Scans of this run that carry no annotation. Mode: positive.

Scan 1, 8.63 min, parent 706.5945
706.595;999 689.578;52 671.549;192 573.503;24 433.323;86 411.366;10 411.342;37 409.333;57 409.317;28 407.309;80 370.360;67 333.284;54 261.225;24 257.221;24 184.069;44

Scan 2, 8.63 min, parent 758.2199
758.227;999 503.106;84 415.028;106 355.071;28 341.026;23 281.053;200 221.080;22 184.087;20 184.071;74 147.065;45

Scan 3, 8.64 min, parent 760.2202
760.212;999 505.096;97 430.091;126 281.042;73 184.074;384

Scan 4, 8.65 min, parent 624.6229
624.622;999 606.614;785 284.292;101

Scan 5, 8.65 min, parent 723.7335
723.734;999 706.583;11 706.510;45 688.584;22 670.554;8 636.631;93 624.636;44 624.611;9 618.615;206 608.577;20 607.390;23 606.620;13 600.623;18 551.322;10 370.357;260 369.350;170 355.193;18 355.177;22 302.224;18 301.214;24 282.278;17 264.270;58 243.214;17 147.119;13 135.115;10 88.113;190

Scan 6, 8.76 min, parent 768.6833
768.683;999 766.237;13 709.496;18 627.543;26 579.547;44 579.524;17 549.501;22 495.435;15 495.402;59 389.319;18 282.281;31 184.077;34 124.992;8 88.113;105

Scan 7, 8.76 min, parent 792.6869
792.682;999 607.576;68 603.547;67 385.276;106 369.364;53 311.306;24 310.310;96 184.068;149 88.114;295

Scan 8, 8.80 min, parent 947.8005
947.807;999 944.636;12 912.733;18 896.734;24 887.616;12 865.716;18 865.689;49 862.650;18 701.553;21 605.561;15 503.368;57 59.061;9

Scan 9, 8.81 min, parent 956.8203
939.747;433 939.707;519 921.802;171 921.776;371 921.747;999 903.746;509 903.713;170 896.675;423 896.608;169 874.686;278 807.676;160 673.440;146 665.513;582 641.511;143 639.496;571 635.468;427 631.493;213 627.518;401 623.511;211 603.523;762 591.481;206 579.521;272 577.541;136 577.529;226 577.513;520 575.504;192 184.073;115 88.112;265

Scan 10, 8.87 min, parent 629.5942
629.596;999 556.512;114 556.488;22 412.357;7

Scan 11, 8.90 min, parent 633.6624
615.647;89 615.625;379 603.633;83 368.403;35 283.278;51 282.283;102 265.273;830 264.269;999 253.275;90 252.268;184

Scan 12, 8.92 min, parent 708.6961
708.698;999 691.591;67 673.571;26 603.535;138 575.504;722 549.494;58 547.481;75 521.458;28 519.436;29 493.420;74 463.388;82 437.369;142 435.350;780 411.348;867 409.334;277 407.308;48 239.242;32 59.062;78

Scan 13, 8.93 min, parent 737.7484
737.752;999 720.530;26 719.589;16 702.588;53 702.577;10 702.553;35 677.509;10 650.681;10 650.636;71 638.645;48 632.681;33 632.639;158 579.537;59 520.440;9 442.399;17 432.278;55 264.268;66 261.230;13 179.999;11 179.005;14 88.113;155 59.068;12 59.061;7

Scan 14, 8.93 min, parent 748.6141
748.621;999 432.347;100 308.293;17 184.078;52

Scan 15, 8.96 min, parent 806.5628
806.565;999 788.585;11 772.556;11 747.505;43 746.478;16 743.473;5 743.440;35 721.505;17 721.468;31 623.515;29 623.491;24 451.212;8 415.270;16 414.272;37 413.271;33 184.074;113 146.978;24 88.116;5

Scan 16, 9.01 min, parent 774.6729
689.571;194 445.203;156 281.045;93 223.085;55 184.075;999 88.116;306

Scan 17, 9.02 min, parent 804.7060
745.475;221 621.478;135 575.492;49 493.427;107 414.269;999 413.265;996 302.146;30 301.138;34 184.073;135 102.127;58

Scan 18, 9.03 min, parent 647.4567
647.455;999 371.355;26 370.354;51 347.181;75 296.287;46 279.284;45 266.292;44

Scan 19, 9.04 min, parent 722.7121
722.717;999 705.484;373 687.624;49 671.572;267 635.651;71 607.576;46 607.557;361 575.498;135 561.482;133 547.469;98 533.447;194 519.437;149 505.418;183 491.414;104 477.408;123 463.381;161 451.375;60 437.367;78 425.360;677 423.341;154 371.355;144 370.350;175 369.378;54 369.353;962 367.354;54 233.227;43 88.110;75 59.063;199

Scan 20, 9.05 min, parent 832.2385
832.238;999 503.112;48 415.047;33 400.985;129 355.072;320 341.021;10 341.010;30 281.049;93 266.999;18 221.083;56 207.035;23 184.076;58

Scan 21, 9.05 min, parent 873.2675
873.277;999 855.715;494 786.633;316 785.606;63 184.073;177 59.067;104

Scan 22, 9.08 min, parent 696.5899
696.599;999 581.556;67 581.538;224 370.350;89 369.355;637 293.215;111 147.114;34 133.097;21

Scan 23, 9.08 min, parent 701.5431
701.546;999 333.213;43

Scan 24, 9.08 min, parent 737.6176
684.547;999 579.540;230 576.510;229 432.301;99 59.060;220

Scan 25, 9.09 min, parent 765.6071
765.599;999 680.619;190 580.556;27 580.533;126 102.132;28 88.112;34

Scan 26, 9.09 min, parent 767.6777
685.537;999 101.121;192 100.113;668 89.116;450 88.113;806

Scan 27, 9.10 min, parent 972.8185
972.818;999 907.633;13 102.130;18 88.113;14

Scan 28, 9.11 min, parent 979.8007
979.789;999 961.709;24 944.803;95 894.711;8 875.722;46 59.070;6 59.064;14

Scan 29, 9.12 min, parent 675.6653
675.662;164 658.639;30 640.628;999 360.353;211

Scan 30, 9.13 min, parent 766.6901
766.686;999 749.505;10 748.698;62 707.505;80 681.631;144 681.601;38 679.596;10 679.567;69 581.556;36 369.352;22 184.075;45 184.069;10 102.126;17 100.110;53 89.116;7 88.115;83

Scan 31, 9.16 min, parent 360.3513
360.351;999 163.077;150 163.059;62 145.050;146 127.035;82 85.101;15

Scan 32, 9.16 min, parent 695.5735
695.579;996 580.544;999 579.535;33 369.357;388 135.122;42

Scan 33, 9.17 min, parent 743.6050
743.605;999 59.066;20

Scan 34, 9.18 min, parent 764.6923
764.681;999 746.689;315 746.668;34 705.493;33 704.634;33 704.601;33 704.589;82 702.604;250 702.564;33 682.622;609 680.608;48 679.611;283 579.535;719 575.505;44 369.354;295 343.264;91 327.294;45 317.177;22 253.245;29 184.071;25 102.128;177 100.114;244

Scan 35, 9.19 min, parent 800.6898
782.559;114 747.545;223 740.622;999 640.626;413 392.294;162 184.073;858 100.110;82

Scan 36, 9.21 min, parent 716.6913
716.695;999 400.337;7 59.062;129

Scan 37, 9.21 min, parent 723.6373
723.639;999 663.471;35 663.453;159 607.409;68 495.279;153 88.113;13

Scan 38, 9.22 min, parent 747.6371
747.639;999 687.631;23 524.486;79 501.381;29 474.373;38 89.119;12 88.113;42 88.108;12 59.063;113

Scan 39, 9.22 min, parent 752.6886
752.686;999 89.115;47 88.113;161 88.077;47

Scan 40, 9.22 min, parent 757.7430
757.741;999 697.587;207 417.307;11 397.290;10 338.246;81 337.242;88 184.071;16 100.112;316 83.087;24

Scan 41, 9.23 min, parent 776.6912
776.696;999 577.528;21 577.504;21 392.297;69 186.076;48 184.076;12 88.113;143

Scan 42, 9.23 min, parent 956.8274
956.842;999 939.751;34 939.727;102 921.778;405 871.750;98 701.567;29 683.514;58 665.516;57 657.513;85 657.488;85 647.518;198 645.481;28 605.542;55 604.548;27 603.532;324 577.507;284 461.308;95 445.368;23 435.318;46 88.115;144

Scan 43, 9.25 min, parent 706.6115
706.608;330 671.570;566 369.354;999 367.340;247 303.229;50 287.268;49 133.102;33

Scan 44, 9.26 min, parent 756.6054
756.612;999 696.592;236 696.561;38 416.306;11 337.244;245 184.075;27 184.069;13 100.115;13

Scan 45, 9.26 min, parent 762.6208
760.197;32 745.654;71 745.632;86 702.618;46 680.621;999 601.520;235 575.504;186 573.491;399 547.474;40 545.467;183 545.448;161 519.437;407 517.413;39 491.406;338 489.379;51 467.411;143 465.395;566 463.380;319 382.335;34 263.235;37 184.074;220 59.065;31

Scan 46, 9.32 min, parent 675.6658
675.665;160 640.629;999 360.353;143

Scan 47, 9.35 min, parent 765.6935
765.682;999 748.671;10 748.648;20 747.648;10 680.625;78 580.536;316 579.532;62 577.510;13 576.506;35 575.479;27 548.478;15 491.403;15 470.421;14 469.410;40 468.413;38 467.410;28 466.403;32 466.392;22 465.387;10 184.072;10 103.132;14 102.128;133 101.112;21 100.113;26 88.115;21

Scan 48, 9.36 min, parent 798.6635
798.656;999 713.582;36 575.502;391 525.393;106 501.392;67 408.316;17 391.284;193 279.159;16 184.074;27 161.131;28 149.021;20

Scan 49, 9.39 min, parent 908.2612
908.261;999 890.749;30 599.502;68 597.485;20 580.552;26 431.079;73 430.075;6 429.088;93 357.072;46 356.074;20 355.073;36 343.020;30 342.022;15 341.023;45 295.103;9 281.045;16 221.084;24 184.071;26 59.064;6

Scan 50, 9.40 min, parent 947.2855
947.290;999 690.517;158 666.527;17 59.061;21

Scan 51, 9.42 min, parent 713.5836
713.587;462 524.475;208 523.477;79 496.447;999 495.440;493 468.415;449 467.409;370 440.382;418 439.377;355

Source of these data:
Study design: Rats selectively bred for low (LCR) or high (HCR) running capacity were sampled at rest or after 10 minutes of exercise. Mitochondria isolated from gastrocnemius muscle were profiled by lipidomics-style LC-MS. The design compares exercise versus rest and the two lines.
Method: positive mode
Run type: pooled QC
Project: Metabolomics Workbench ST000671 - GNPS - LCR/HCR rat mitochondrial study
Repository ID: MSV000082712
